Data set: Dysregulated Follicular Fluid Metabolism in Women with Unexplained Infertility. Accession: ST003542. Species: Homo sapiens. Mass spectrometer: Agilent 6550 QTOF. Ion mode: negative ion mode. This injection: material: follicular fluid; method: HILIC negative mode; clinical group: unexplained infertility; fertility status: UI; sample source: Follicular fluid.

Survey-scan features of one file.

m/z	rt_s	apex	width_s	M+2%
813.0218	449	5.4e2	60	-
310.0883	449	5.1e2	51	-
817.0310	449	4.7e2	32	-
126.0246	452	1.1e3	199	-
249.9701	452	9.8e2	189	-
241.1040	452	7.7e2	131	-
350.1161	452	7.2e2	64	-
421.1468	452	7.2e2	131	-
343.0239	452	6.4e2	22	-
841.0181	452	5.9e2	14	-
471.2082	452	5.7e2	22	-
151.0222	452	5.5e2	19	-
937.0413	452	5.3e2	23	-
833.0190	452	5.1e2	35	-
999.0414	452	5.0e2	33	-
951.0367	452	5.0e2	9	-
524.0564	452	5.0e2	18	-
929.0233	452	4.9e2	49	-
771.0245	452	4.5e2	14	-
573.4877	453	1.1e3	150	-
377.0112	453	8.6e2	36	-
245.0940	453	6.4e2	55	-
154.9943	453	6.3e2	14	-
849.0242	453	5.4e2	20	-
751.0239	453	4.9e2	43	-
469.2127	454	1.1e3	139	-
232.0598	454	1.1e3	119	-
487.0496	454	8.7e2	51	-
358.0138	454	7.6e2	176	-
283.0398	454	6.3e2	21	-
137.8885	454	6.0e2	11	-
332.9110	454	5.9e2	59	-
795.0152	454	5.4e2	31	-
360.1007	454	4.5e2	17	-
327.0177	455	1.1e3	27	-
375.0940	455	6.7e2	45	-
154.8649	455	6.0e2	241	-
775.0232	455	5.0e2	11	-
899.0208	455	4.9e2	41	-
297.1473	457	1.3e3	229	-
340.2007	457	1.1e3	91	-
337.1995	457	9.5e2	167	-
731.0170	457	7.5e2	89	-
979.0228	457	6.3e2	14	-
341.0310	457	5.9e2	13	-
985.0341	457	5.4e2	14	-
907.0298	457	5.4e2	69	-
367.2363	457	5.3e2	44	-
801.0171	457	5.3e2	10	-
859.0201	457	5.2e2	17	-
196.0245	457	5.1e2	23	-
971.0316	457	5.0e2	14	-
711.0939	461	8.8e2	137	-
218.0630	461	7.9e2	26	-
371.0230	461	7.8e2	25	-
727.0897	461	5.8e2	49	-
739.0092	461	5.4e2	12	-
811.0235	461	5.4e2	33	-
333.1027	461	5.0e2	20	-
421.0899	463	1.5e3	205	-
186.0733	463	1.4e3	132	-
116.9249	463	1.3e3	184	-
433.0606	463	8.0e2	91	-
636.0520	463	6.4e2	267	-
189.0173	463	5.9e2	23	-
443.1957	463	5.5e2	52	-
473.1730	463	5.3e2	31	-
271.0472	463	4.7e2	22	-
186.8700	463	4.6e2	11	-
724.0724	464	7.7e2	242	-
112.9827	464	6.8e2	61	-
116.9952	464	6.0e2	8	-
181.0103	464	5.7e2	11	-
802.1292	464	5.6e2	98	-
945.0337	464	5.5e2	52	-
627.5506	464	4.7e2	26	-
431.1160	466	1.1e3	76	-
361.0953	466	6.8e2	30	-
408.0653	466	5.3e2	25	-
299.0246	466	4.9e2	25	-
242.1707	466	4.8e2	32	-
298.0290	469	1.6e3	186	-
259.9157	469	9.9e2	291	-
319.0856	469	8.0e2	56	-
344.0368	469	7.8e2	17	-
221.0612	469	7.1e2	68	-
252.0110	469	7.1e2	97	-
295.0262	469	6.4e2	19	-
587.2978	472	6.9e2	126	-
370.1131	472	6.4e2	62	-
431.1665	472	5.8e2	61	-
231.0831	472	5.1e2	59	-
939.0262	472	4.8e2	49	-
365.0353	472	4.4e2	14	-
999.0305	472	4.2e2	32	-
330.9126	475	1.1e3	282	-
495.0555	475	1.0e3	22	-
451.5712	475	7.0e2	59	-
289.0640	475	6.9e2	65	-
296.0272	475	6.5e2	93	-
